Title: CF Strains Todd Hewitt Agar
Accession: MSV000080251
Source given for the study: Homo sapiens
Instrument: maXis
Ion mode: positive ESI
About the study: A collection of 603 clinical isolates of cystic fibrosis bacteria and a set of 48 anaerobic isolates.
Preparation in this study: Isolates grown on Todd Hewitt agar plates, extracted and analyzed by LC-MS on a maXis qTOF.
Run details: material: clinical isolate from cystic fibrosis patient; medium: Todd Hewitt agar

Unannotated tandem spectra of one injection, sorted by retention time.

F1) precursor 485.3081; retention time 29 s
86.096;24
129.101;23
131.118;20
147.113;28
166.086;9
208.098;11
225.123;12
226.156;16
244.164;100
245.166;17
269.104;9
355.199;18
356.142;11
485.304;18

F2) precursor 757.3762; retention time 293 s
183.153;21
211.141;21
227.101;32
245.122;33
247.126;24
267.131;27
326.206;21
344.180;100
345.186;24
347.193;24
414.198;21
639.345;21
754.490;24
755.484;33

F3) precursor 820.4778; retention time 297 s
133.092;18
263.132;22
265.177;26
353.226;28
353.280;22
358.211;18
361.174;18
376.219;22
427.770;19
440.252;27
473.275;100
474.280;53
475.289;23
523.812;19

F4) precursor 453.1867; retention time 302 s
120.083;17
145.054;19
156.098;18
203.042;17
207.113;22
286.145;20
289.051;18
301.125;17
302.946;18
322.069;19
344.095;17
354.128;18
413.265;18
453.188;100

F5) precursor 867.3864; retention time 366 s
437.193;30
438.198;5
439.200;2
453.110;3
453.167;100
453.241;3
454.170;30
455.167;9
456.168;2
456.784;2

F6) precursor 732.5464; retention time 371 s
106.967;20
117.091;95
151.082;14
175.032;14
175.131;33
176.063;14
221.967;16
233.170;32
376.205;15
434.792;15
437.194;100
438.202;26
455.133;16
554.973;18

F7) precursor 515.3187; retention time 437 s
131.001;10
163.148;9
240.910;9
256.273;9
258.803;8
294.952;8
305.287;10
332.335;10
333.206;8
359.321;8
420.116;8
449.494;8
513.278;9
515.317;100

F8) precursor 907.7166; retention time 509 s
87.040;9
104.049;9
135.003;9
163.056;9
184.040;9
242.276;12
291.072;8
301.119;8
327.097;15
386.066;8
465.354;100
466.357;47
664.449;11
897.503;8

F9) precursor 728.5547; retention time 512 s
95.085;15
120.978;16
164.003;14
265.281;14
326.273;14
339.290;35
390.269;18
465.343;14
539.497;16
589.516;23
590.546;14
591.530;33
685.435;100
686.441;53

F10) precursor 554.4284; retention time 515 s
110.113;100
142.946;92
161.098;70
194.955;85
196.042;82
227.052;70
227.106;70
255.053;80
257.121;82
274.306;70
287.125;70
332.129;96
540.598;87
551.528;80

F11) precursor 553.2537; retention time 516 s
87.044;14
136.062;9
175.095;9
177.110;12
184.887;10
267.253;9
314.998;10
419.188;9
421.199;11
428.268;9
438.107;9
485.279;10
551.640;9
553.254;100

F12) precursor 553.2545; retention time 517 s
81.903;9
132.103;10
134.068;9
142.025;14
226.139;9
333.954;10
382.944;10
419.174;12
469.547;11
522.444;12
550.634;17
551.024;12
551.416;9
553.253;100

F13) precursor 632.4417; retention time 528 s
81.072;22
115.033;22
214.890;21
229.087;21
283.261;23
286.930;21
349.264;27
376.255;21
488.873;26
495.443;35
496.165;21
536.505;34
539.830;23
632.441;100

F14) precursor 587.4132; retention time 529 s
166.158;11
242.137;9
283.268;11
283.301;12
285.273;11
286.277;12
323.763;11
390.383;11
398.215;10
410.314;11
419.241;10
461.326;12
492.903;12
587.413;100

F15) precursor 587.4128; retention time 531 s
187.008;10
283.261;14
284.264;9
286.095;9
354.234;12
388.332;9
389.006;10
399.330;9
401.048;10
448.028;9
469.414;9
567.729;9
585.419;11
587.413;100

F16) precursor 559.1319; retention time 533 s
99.101;6
137.133;6
162.900;6
207.117;6
226.041;7
280.172;6
355.091;7
358.071;7
371.103;12
394.254;6
413.283;6
431.087;7
557.385;8
559.132;100

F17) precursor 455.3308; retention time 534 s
174.079;6
175.082;7
184.917;7
189.019;9
203.145;6
226.968;6
267.192;7
295.325;6
307.284;6
385.196;8
394.941;7
439.911;6
453.511;7
455.332;100

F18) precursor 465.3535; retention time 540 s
95.044;8
109.101;8
137.121;6
150.026;7
195.136;7
207.099;8
235.123;7
291.168;7
297.237;6
337.231;7
353.232;18
354.215;6
463.330;7
465.354;100

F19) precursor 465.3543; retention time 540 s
105.065;4
121.098;5
180.172;5
197.062;5
224.969;5
231.026;5
295.073;6
325.314;5
336.021;5
336.418;4
353.223;15
400.961;5
463.353;4
465.354;100

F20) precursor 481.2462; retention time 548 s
149.127;10
189.865;9
208.070;10
219.104;12
227.289;12
233.158;9
275.086;12
276.041;9
285.175;9
367.290;9
419.661;9
425.186;9
442.316;9
481.246;100

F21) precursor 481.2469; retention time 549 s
199.023;6
208.191;8
213.122;5
245.091;5
275.086;6
294.103;6
366.308;6
383.233;6
409.324;6
425.191;8
426.189;9
428.203;5
478.416;6
481.248;100

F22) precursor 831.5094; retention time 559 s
120.081;12
133.030;13
165.108;20
166.099;12
172.144;14
178.901;15
209.113;12
210.186;14
319.236;13
551.276;14
573.775;14
577.519;13
685.426;13
831.510;100

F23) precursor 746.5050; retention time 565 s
99.120;23
121.105;25
184.071;42
195.003;38
207.996;24
325.272;100
339.284;50
561.490;28
562.488;25
563.498;26
577.521;27
685.441;24
743.488;37
743.578;24

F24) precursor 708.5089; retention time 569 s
313.269;26
327.289;24
439.204;24
495.263;52
523.467;40
551.328;92
564.531;35
565.525;56
566.547;66
607.387;100
608.391;46
663.458;48
664.450;54
705.495;24

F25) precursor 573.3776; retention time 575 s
133.071;5
140.070;6
154.051;6
286.277;5
316.273;6
418.992;5
466.141;5
473.406;6
479.764;5
485.358;5
516.382;5
537.310;13
571.016;6
571.418;100

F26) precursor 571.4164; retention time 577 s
89.054;6
97.096;6
128.939;6
221.194;6
231.131;7
270.137;6
284.262;6
284.302;10
311.287;7
445.171;11
448.739;6
523.329;8
533.139;6
571.417;100

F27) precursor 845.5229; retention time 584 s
87.042;18
134.852;18
145.081;16
183.172;18
203.127;16
265.246;19
280.194;17
284.909;19
285.920;17
384.318;24
451.373;18
533.157;19
686.422;17
845.527;100

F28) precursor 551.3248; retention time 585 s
140.079;3
148.034;3
233.143;3
263.325;4
283.257;4
309.133;4
346.771;3
474.509;3
488.138;4
509.416;3
523.707;4
525.925;4
548.482;4
551.323;100

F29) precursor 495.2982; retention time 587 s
105.067;9
125.019;8
185.112;8
205.184;10
208.251;10
210.177;9
282.826;10
311.294;9
328.177;9
361.900;10
363.331;10
363.789;10
463.292;9
495.298;100

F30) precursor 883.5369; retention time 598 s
199.135;10
312.969;11
313.277;30
342.321;11
349.212;11
495.430;12
551.556;14
562.535;10
580.542;9
721.479;10
746.504;10
787.358;9
881.125;9
883.537;100

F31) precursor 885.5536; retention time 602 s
164.020;14
166.094;11
266.292;11
284.312;13
285.243;11
357.300;12
367.263;10
512.144;10
627.280;12
704.139;13
851.895;10
879.590;13
883.533;13
885.556;100

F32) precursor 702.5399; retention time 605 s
223.064;23
325.272;83
326.279;30
339.287;29
341.014;26
355.069;100
355.263;20
357.074;20
371.091;27
429.087;31
559.490;26
561.491;27
562.493;20
565.528;24

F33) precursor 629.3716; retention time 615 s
91.056;13
176.060;11
177.196;10
189.017;10
224.233;9
355.065;9
377.216;9
387.193;10
420.316;11
525.279;10
571.458;9
627.439;15
627.844;9
629.371;100

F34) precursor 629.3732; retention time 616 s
80.945;8
108.093;9
212.206;9
227.142;10
265.191;9
270.981;11
271.259;8
281.044;8
346.787;8
486.972;8
586.430;10
597.166;8
627.437;15
629.373;100

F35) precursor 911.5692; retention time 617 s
111.119;15
162.078;13
283.224;14
285.232;12
285.907;12
305.190;12
354.238;12
512.847;17
658.367;12
676.781;13
722.052;15
746.510;11
908.638;16
911.570;100

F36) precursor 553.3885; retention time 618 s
121.059;11
132.103;12
147.143;12
175.841;11
184.904;10
274.165;13
289.153;13
327.195;12
358.286;10
550.632;28
551.359;19
551.407;16
551.630;18
553.386;100

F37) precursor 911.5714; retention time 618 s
81.077;11
139.075;11
209.095;13
265.255;14
277.880;13
309.141;12
366.266;12
403.285;13
410.302;13
607.342;11
710.549;13
745.506;13
909.561;30
911.571;100

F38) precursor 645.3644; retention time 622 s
121.100;17
164.010;18
363.172;47
475.284;22
480.229;22
481.428;18
503.410;56
507.440;71
507.781;17
523.473;19
544.467;18
643.522;19
643.553;19
645.363;100

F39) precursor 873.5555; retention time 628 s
87.042;10
97.030;9
193.045;9
200.127;10
271.223;15
328.286;10
510.475;11
604.294;8
631.336;14
711.490;9
719.490;10
760.926;9
841.012;8
873.559;100

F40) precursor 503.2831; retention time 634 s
109.099;19
135.002;16
152.928;18
176.062;27
241.102;28
284.266;17
399.244;16
399.303;15
433.212;15
457.273;22
460.481;23
484.383;18
501.335;17
503.284;100

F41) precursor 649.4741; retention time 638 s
89.058;17
101.099;18
128.031;16
135.002;17
149.127;16
176.070;25
349.182;17
379.223;19
507.439;31
508.442;26
631.459;16
647.429;22
647.528;21
649.477;100

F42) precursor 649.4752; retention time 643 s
128.030;14
184.078;10
355.301;10
407.244;12
507.440;33
508.430;14
536.300;10
563.458;17
591.360;14
592.363;19
646.420;11
647.429;19
647.486;12
649.473;100

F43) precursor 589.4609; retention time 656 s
105.004;8
109.099;6
115.076;7
121.103;11
175.131;9
217.139;8
233.173;9
255.189;7
313.265;6
327.339;9
389.250;13
413.258;7
563.469;8
587.548;100

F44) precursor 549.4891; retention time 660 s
93.080;7
101.080;7
121.107;7
122.105;8
139.105;8
220.239;6
270.246;6
283.265;8
298.342;6
313.181;100
315.183;6
337.134;6
547.344;8
549.492;7

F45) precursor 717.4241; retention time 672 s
95.083;25
455.199;55
456.195;34
457.194;24
497.277;92
498.280;31
499.285;21
576.507;22
605.299;68
606.301;27
659.332;22
660.352;100
661.357;39
717.423;26

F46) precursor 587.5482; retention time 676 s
109.097;6
134.999;8
136.011;8
157.101;7
162.050;7
176.083;6
183.065;7
186.896;8
298.995;6
380.850;9
407.307;8
437.030;7
469.314;7
587.548;100

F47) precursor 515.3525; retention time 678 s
176.039;15
176.066;21
217.046;10
256.262;17
257.285;18
283.263;11
284.262;21
299.112;12
312.290;15
313.269;13
468.390;13
512.420;11
512.497;31
515.357;100

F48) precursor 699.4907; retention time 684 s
120.967;14
163.070;14
164.006;19
213.012;14
287.198;14
325.269;17
339.284;15
427.254;15
456.336;12
497.276;12
556.466;14
669.479;54
671.391;13
699.489;100

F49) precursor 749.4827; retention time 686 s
105.072;10
326.283;7
339.283;8
474.506;7
523.318;7
681.490;100
682.493;47
683.492;11
702.422;10
708.299;7
709.385;15
710.386;9
727.506;7
749.486;8

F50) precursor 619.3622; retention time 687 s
72.923;16
134.072;15
177.110;14
202.878;15
206.890;14
216.926;13
277.174;14
294.242;13
319.239;14
540.485;12
558.476;13
616.583;24
617.603;14
619.362;100

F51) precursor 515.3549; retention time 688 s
97.867;13
144.889;15
175.027;12
175.063;15
252.263;14
256.259;32
275.280;15
283.258;29
318.781;14
367.247;13
469.365;13
512.507;26
513.548;15
515.354;100

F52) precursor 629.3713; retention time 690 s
85.103;6
135.001;7
176.064;7
225.879;7
293.208;7
359.091;7
440.206;7
495.292;6
496.262;7
497.352;7
513.242;8
563.492;7
627.513;7
629.373;100

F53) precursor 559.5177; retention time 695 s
97.026;13
135.000;11
162.051;10
212.162;13
243.081;13
304.978;10
336.976;10
445.402;10
449.237;12
515.316;26
516.396;10
538.515;16
539.512;12
559.517;100

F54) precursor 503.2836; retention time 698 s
87.099;23
135.004;27
162.061;21
172.031;18
176.062;18
177.053;18
248.176;20
271.990;18
399.231;21
411.265;20
437.209;19
457.282;40
501.342;21
503.282;100

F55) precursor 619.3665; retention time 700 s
124.085;17
132.103;17
135.007;15
138.124;15
204.001;15
298.342;14
346.232;15
348.896;18
349.090;18
483.324;15
533.402;14
573.382;14
617.414;15
619.360;100

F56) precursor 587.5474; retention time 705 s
284.993;6
362.194;9
390.901;6
418.250;35
419.252;6
474.309;100
475.315;25
476.317;7
530.373;29
531.381;13
553.111;6
567.415;6
585.521;7
587.547;67

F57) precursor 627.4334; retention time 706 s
197.112;15
200.172;15
215.146;16
244.167;14
251.243;14
288.089;16
298.033;14
432.524;15
457.512;17
510.813;16
530.373;29
535.520;15
574.893;16
586.439;100

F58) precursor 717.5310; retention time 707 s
139.121;11
235.849;11
318.806;12
474.314;68
475.319;24
530.375;100
531.177;11
531.379;51
531.440;13
532.380;18
586.435;97
586.488;17
587.438;42
588.445;14

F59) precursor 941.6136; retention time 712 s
157.118;11
175.142;12
211.028;14
377.988;12
533.221;10
577.508;20
590.145;10
713.766;10
751.529;11
777.541;9
795.543;10
823.598;11
938.579;9
941.613;100

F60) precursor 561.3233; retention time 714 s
109.101;11
233.107;11
239.299;11
281.283;11
306.351;14
333.286;13
375.134;12
477.576;12
559.329;11
559.382;51
559.442;10
559.513;100
559.579;18
561.322;50

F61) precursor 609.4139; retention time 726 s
98.982;7
123.117;9
162.053;7
169.074;6
176.081;8
177.055;8
242.945;8
244.192;10
308.290;10
367.294;7
370.227;7
384.030;8
524.550;7
609.414;100

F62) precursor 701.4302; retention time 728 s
84.116;14
90.984;16
102.896;13
149.000;20
155.010;14
262.162;13
272.892;14
356.711;15
612.476;13
631.479;16
698.452;18
699.623;13
699.671;17
701.430;100

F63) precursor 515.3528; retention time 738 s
175.034;13
176.066;20
200.954;14
216.919;15
256.258;27
258.278;16
283.258;20
411.267;15
469.249;16
469.308;24
475.310;14
503.698;13
512.501;20
515.354;100

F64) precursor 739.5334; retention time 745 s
99.045;15
164.009;20
216.924;18
240.235;16
253.300;15
399.208;15
427.228;20
483.296;19
597.478;15
701.421;30
735.457;30
737.440;17
737.505;15
739.532;100

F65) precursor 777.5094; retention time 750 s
118.087;8
132.075;7
156.091;7
171.966;8
216.917;8
270.984;7
300.192;8
485.257;7
618.454;7
647.455;9
709.521;100
710.523;37
711.527;11
775.541;7

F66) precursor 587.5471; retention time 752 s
106.969;14
135.005;13
143.013;15
176.031;13
176.068;28
283.007;16
310.342;12
312.039;14
316.196;13
413.267;15
529.393;13
569.237;13
585.458;17
587.550;100

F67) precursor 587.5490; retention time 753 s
158.966;13
176.065;12
177.162;11
194.080;13
199.139;12
266.251;11
274.096;12
294.283;13
302.979;13
372.733;13
457.127;12
469.764;11
584.897;15
587.547;100

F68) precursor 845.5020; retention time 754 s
87.048;16
99.085;12
203.125;16
445.282;12
483.007;16
506.892;12
584.974;12
677.439;14
709.526;100
710.526;32
711.526;26
718.426;12
817.549;11
825.561;13

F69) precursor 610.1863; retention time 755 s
147.063;17
149.044;29
167.055;16
221.084;23
240.096;18
281.053;18
287.007;18
299.060;37
301.058;18
355.072;100
356.070;50
357.063;24
415.034;16
418.992;23

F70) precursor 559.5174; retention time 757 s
83.089;7
101.070;7
159.967;9
162.046;8
176.066;7
184.986;7
200.077;10
211.150;10
345.881;7
358.147;8
396.306;8
430.036;7
441.038;8
559.514;100

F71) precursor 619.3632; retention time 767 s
155.014;10
162.934;12
175.032;10
194.167;10
234.949;14
235.007;12
329.214;12
330.106;10
457.272;13
543.354;13
554.410;11
573.044;13
617.568;11
619.367;100

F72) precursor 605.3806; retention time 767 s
97.100;11
181.090;11
182.858;11
339.300;14
348.245;12
383.445;13
473.305;12
537.387;100
537.457;12
538.391;56
539.380;14
602.870;13
603.408;53
605.387;12

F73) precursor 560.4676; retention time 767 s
104.996;75
179.034;53
241.098;54
280.264;86
282.291;54
313.331;80
395.252;59
412.017;75
447.236;58
470.330;70
515.325;100
557.377;82
557.431;54
558.373;62

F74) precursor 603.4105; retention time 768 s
275.879;9
340.918;11
371.275;8
378.248;9
417.257;11
435.166;9
446.322;13
465.014;8
514.807;10
537.393;100
537.455;7
538.392;39
552.687;11
603.405;53

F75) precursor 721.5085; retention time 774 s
159.810;9
203.128;9
257.090;9
447.304;11
470.904;9
496.297;9
516.209;9
539.390;10
573.388;11
598.875;10
599.508;13
663.450;10
685.441;100
718.044;10

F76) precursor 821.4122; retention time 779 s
138.064;6
158.154;8
159.194;6
174.001;6
200.122;7
215.160;7
229.139;8
316.193;7
663.551;7
685.438;100
686.437;56
687.445;12
688.443;10
817.498;7

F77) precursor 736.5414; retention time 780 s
146.002;28
164.009;47
320.243;25
409.325;33
439.199;36
495.263;30
551.328;38
552.329;51
607.395;100
608.391;30
663.461;55
664.451;45
666.699;24
734.455;27

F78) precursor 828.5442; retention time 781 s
124.085;16
162.046;14
162.142;11
164.111;12
165.110;35
166.096;100
167.091;10
495.268;12
608.389;11
663.453;16
664.448;11
686.448;10
687.435;14
825.941;10

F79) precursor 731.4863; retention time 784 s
176.062;3
195.001;4
242.279;2
426.319;2
558.594;3
684.927;2
685.428;9
686.437;100
687.440;98
687.605;2
688.442;30
689.445;4
704.440;3
729.495;4

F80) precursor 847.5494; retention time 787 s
148.034;13
181.135;21
182.084;27
186.144;27
270.245;16
552.195;14
665.870;13
712.652;12
739.526;15
779.561;100
779.684;21
780.571;62
781.578;14
801.550;14

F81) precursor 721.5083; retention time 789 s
101.102;8
133.099;7
176.063;9
226.946;17
381.162;9
526.228;7
551.336;19
578.537;9
635.377;7
637.379;16
663.443;8
685.437;100
718.458;7
721.505;8

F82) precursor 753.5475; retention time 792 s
90.974;19
120.964;52
158.962;41
198.124;19
207.998;57
226.949;36
427.220;20
549.481;23
665.405;27
681.426;21
685.430;31
686.440;23
709.377;20
753.550;100

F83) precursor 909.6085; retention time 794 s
90.957;9
107.972;10
124.085;34
195.008;9
226.955;14
247.164;100
248.168;34
291.076;10
294.936;9
309.096;14
354.899;15
388.092;10
566.893;13
698.963;9
